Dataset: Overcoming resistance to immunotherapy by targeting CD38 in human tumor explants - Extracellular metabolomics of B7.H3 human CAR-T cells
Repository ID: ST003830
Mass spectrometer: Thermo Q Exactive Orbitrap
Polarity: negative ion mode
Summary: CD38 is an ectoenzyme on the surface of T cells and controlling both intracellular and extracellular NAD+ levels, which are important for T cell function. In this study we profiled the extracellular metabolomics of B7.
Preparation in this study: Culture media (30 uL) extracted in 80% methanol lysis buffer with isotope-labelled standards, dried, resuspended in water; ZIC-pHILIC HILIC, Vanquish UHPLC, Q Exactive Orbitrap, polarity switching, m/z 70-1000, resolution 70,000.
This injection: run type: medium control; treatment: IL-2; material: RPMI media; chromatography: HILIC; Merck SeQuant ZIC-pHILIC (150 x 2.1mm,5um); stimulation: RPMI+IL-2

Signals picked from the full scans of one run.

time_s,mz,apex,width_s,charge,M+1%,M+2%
287,244.099,2.3e5,29,-,-,-
287,174.056,2.1e5,21,-,-,-
287,214.087,1.9e5,9,-,-,-
288,137.072,2.1e6,34,-,-,-
288,287.040,1.2e6,31,1,16,-
288,570.213,1.1e6,38,-,-,-
288,573.139,1.0e6,34,1,31,-
288,307.097,8.4e5,49,-,-,-
288,499.138,5.6e5,18,1,27,-
288,239.140,3.5e5,82,-,-,-
288,231.141,3.5e5,49,-,-,-
288,261.041,2.2e5,9,-,-,-
288,164.058,2.1e5,30,-,-,-
288,321.080,2.1e5,11,-,-,-
289,101.024,2.3e6,8,1,6,-
289,95.980,1.2e6,254,-,-,-
289,221.066,1.1e6,32,-,-,-
289,322.077,7.2e5,38,-,-,-
289,150.056,4.3e5,26,-,-,-
289,236.105,3.6e5,185,-,-,-
289,307.255,2.2e5,24,-,-,-
289,169.014,2.0e5,15,-,-,-
289,74.033,1.9e5,30,-,-,-
290,265.074,8.4e5,31,-,-,-
290,393.112,3.8e5,21,-,-,-
290,76.779,2.8e5,56,-,-,-
290,615.233,2.4e5,36,-,-,-
290,128.054,2.3e5,43,-,-,-
290,271.045,2.2e5,11,-,-,-
291,71.014,8.0e5,15,-,-,-
291,294.179,5.3e5,239,-,-,-
291,141.019,4.3e5,43,-,-,-
291,192.066,3.8e5,21,-,-,-
291,208.061,3.0e5,41,-,-,-
291,312.094,2.9e5,32,-,-,-
291,125.024,2.8e5,72,-,-,-
291,465.099,2.6e5,13,-,-,-
291,114.056,2.3e5,34,-,-,-
291,118.066,2.3e5,6,-,-,-
291,323.139,2.3e5,17,-,-,-
